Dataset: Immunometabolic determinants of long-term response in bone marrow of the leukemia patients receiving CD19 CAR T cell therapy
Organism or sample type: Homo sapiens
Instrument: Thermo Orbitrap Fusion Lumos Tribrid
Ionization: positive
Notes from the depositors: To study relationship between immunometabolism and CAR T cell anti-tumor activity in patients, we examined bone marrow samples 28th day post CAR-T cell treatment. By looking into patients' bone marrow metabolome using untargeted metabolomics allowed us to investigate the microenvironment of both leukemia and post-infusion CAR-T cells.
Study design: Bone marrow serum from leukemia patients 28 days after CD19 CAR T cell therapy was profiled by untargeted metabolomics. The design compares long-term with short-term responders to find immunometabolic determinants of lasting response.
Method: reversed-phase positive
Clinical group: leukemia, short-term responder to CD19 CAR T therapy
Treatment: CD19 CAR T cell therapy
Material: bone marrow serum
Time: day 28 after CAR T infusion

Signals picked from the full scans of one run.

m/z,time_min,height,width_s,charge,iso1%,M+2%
767.5343,10.39,7.1e5,9,-,-,-
630.4605,10.40,2.8e6,7,2,76,-
546.4002,10.40,1.4e6,3,-,-,-
535.9017,10.40,1.4e6,7,-,-,-
101.0115,10.40,1.0e6,8,-,-,-
321.2789,10.40,7.7e5,3,-,-,-
703.5073,10.41,2.0e6,8,2,81,-
704.5777,10.41,1.8e6,83,-,-,-
602.0976,10.41,1.1e6,3,-,-,-
502.3740,10.41,1.1e6,4,-,-,-
384.3471,10.41,8.6e5,3,-,-,-
616.4388,10.41,7.9e5,12,-,-,-
403.1366,10.42,1.3e6,3,-,-,-
681.9298,10.42,9.8e5,12,-,-,-
728.8446,10.42,9.5e5,5,-,-,-
741.5104,10.42,8.0e5,4,-,-,-
405.1521,10.42,7.3e5,3,-,-,-
740.5099,10.42,7.2e5,4,-,-,-
535.4003,10.43,1.9e6,6,-,-,-
627.2951,10.43,1.6e6,13,-,-,-
552.8310,10.43,8.6e5,11,-,-,-
665.1362,10.43,7.8e5,7,-,-,-
291.8899,10.43,7.4e5,49,-,-,-
141.9888,10.43,7.1e5,43,-,-,-
228.2324,10.44,4.0e6,3,-,-,-
438.2980,10.44,3.3e6,3,1,25,-
101.5087,10.44,2.6e6,44,-,-,-
608.4478,10.44,2.4e6,7,-,-,-
146.9803,10.44,2.2e6,26,-,-,-
312.1622,10.44,1.8e6,9,2,21,-
112.5195,10.44,1.1e6,2,-,-,-
478.3292,10.44,1.1e6,24,-,-,-
776.5554,10.44,8.9e5,7,2,100,-
380.2426,10.44,8.4e5,51,-,-,-
684.4755,10.44,8.0e5,11,-,-,-
113.0167,10.45,2.5e6,65,-,-,-
131.5335,10.45,1.7e6,16,-,-,-
707.4855,10.45,9.5e5,5,-,-,-
699.4915,10.45,7.0e5,5,-,-,-
320.1679,10.46,1.5e6,12,-,-,-
